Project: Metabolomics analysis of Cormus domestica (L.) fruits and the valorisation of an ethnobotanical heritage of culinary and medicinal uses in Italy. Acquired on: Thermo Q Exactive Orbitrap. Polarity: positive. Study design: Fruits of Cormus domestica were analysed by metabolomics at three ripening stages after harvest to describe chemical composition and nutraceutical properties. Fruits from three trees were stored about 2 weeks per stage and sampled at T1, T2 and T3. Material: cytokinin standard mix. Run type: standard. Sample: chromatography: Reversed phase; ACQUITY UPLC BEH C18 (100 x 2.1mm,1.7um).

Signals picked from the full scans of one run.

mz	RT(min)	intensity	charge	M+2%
258.0750	3.07	5.6e6	1	7
202.1085	3.07	5.1e6	1	-
220.1191	3.08	1.1e9	1	-
242.1011	3.08	3.3e7	1	1
221.1164	3.08	2.0e7	1	-
136.0616	3.08	1.8e7	1	-
461.2130	3.08	6.8e6	1	3
116.9858	3.10	1.0e7	-	-
141.9585	3.10	3.9e6	1	-
134.9963	3.12	5.0e6	-	-
122.0963	3.12	4.1e6	-	-
141.9585	3.16	3.7e6	-	-
141.9585	3.18	4.0e6	1	-
102.1277	3.23	4.2e6	-	-
145.0494	3.27	3.5e6	-	-
134.9964	3.28	4.9e6	-	-
116.9858	3.29	1.1e7	-	-
145.0494	3.30	3.8e6	-	-
134.9964	3.39	5.0e6	-	-
145.0495	3.39	3.6e6	-	-
134.9964	3.41	5.1e6	1	-
141.9585	3.42	3.0e6	-	-
141.9585	3.44	3.6e6	1	-
134.9964	3.47	5.1e6	-	-
145.0494	3.48	3.5e6	-	-
141.9585	3.51	3.5e6	-	-
145.0494	3.52	3.4e6	-	-
134.9964	3.53	5.4e6	-	-
116.9859	3.53	1.3e7	-	-
145.0494	3.58	3.6e6	-	-
141.9585	3.60	3.3e6	-	-
134.9964	3.61	5.3e6	-	-
116.9858	3.65	1.3e7	-	-
145.0494	3.65	3.4e6	-	-
102.9702	3.67	2.6e6	-	-
141.9585	3.68	3.2e6	1	-
134.9963	3.70	5.0e6	-	-
141.9585	3.71	3.2e6	-	-
116.9858	3.73	1.4e7	-	-
141.9585	3.75	3.4e6	-	-
116.9858	3.80	1.4e7	-	-
141.9585	3.83	3.1e6	-	-
116.9858	3.83	1.5e7	-	-
134.9964	3.84	5.7e6	-	-
145.0494	3.84	3.3e6	-	-
116.9858	3.86	1.5e7	-	-
130.1590	3.91	2.4e7	-	-
116.9858	3.92	1.5e7	-	-
141.9585	3.93	3.0e6	-	-
116.9858	3.94	1.6e7	-	-
145.0494	3.95	3.5e6	-	-
238.0698	3.96	1.6e7	1	-
217.0851	3.96	1.3e7	1	-
254.0437	3.96	4.8e6	1	-
216.0879	3.97	7.1e8	1	-
81.0335	3.97	9.1e6	1	-
148.0616	3.97	7.0e6	1	-
116.9859	4.00	1.5e7	-	-
134.9963	4.01	5.7e6	-	-
141.9585	4.03	3.0e6	-	-
134.9963	4.06	5.2e6	-	-
116.9858	4.07	1.5e7	-	-
116.9858	4.09	1.6e7	-	-
141.9585	4.12	3.4e6	-	-
116.9859	4.13	1.6e7	-	-
352.1616	4.13	2.9e8	1	2
374.1435	4.13	1.7e7	1	2
725.2978	4.13	2.9e6	1	9
145.0494	4.14	3.3e6	-	-
116.9858	4.15	1.6e7	-	-
140.0681	4.15	3.1e6	1	-
141.9585	4.15	3.0e6	-	-
125.0388	4.15	4.9e6	-	-
134.9964	4.19	5.7e6	-	-
141.9585	4.22	3.1e6	1	-
116.9858	4.24	1.7e7	-	-
129.0521	4.26	7.5e6	1	-
134.9964	4.26	5.7e6	-	-
116.9858	4.26	1.7e7	-	-
141.9585	4.27	2.9e6	-	-
173.9848	4.27	2.7e6	1	-
141.9585	4.31	3.1e6	-	-
116.9859	4.37	1.7e7	-	-
134.9964	4.37	5.9e6	-	-
196.0028	4.37	3.9e6	1	-
141.9585	4.38	3.0e6	-	-
173.9848	4.38	2.7e6	-	-
136.9895	4.40	3.1e6	-	-
116.9858	4.43	1.8e7	-	-
141.9585	4.45	3.1e6	-	-
173.9848	4.45	2.7e6	1	-
134.9964	4.53	5.8e6	-	-
141.9585	4.55	2.9e6	-	-
134.9963	4.58	5.8e6	-	-
207.0991	4.61	5.3e6	1	2
116.9858	4.64	1.9e7	-	-
209.1148	4.64	1.4e7	1	-
123.1167	4.64	1.0e7	1	-
107.0855	4.64	4.3e6	1	-
151.1116	4.64	2.6e6	-	-
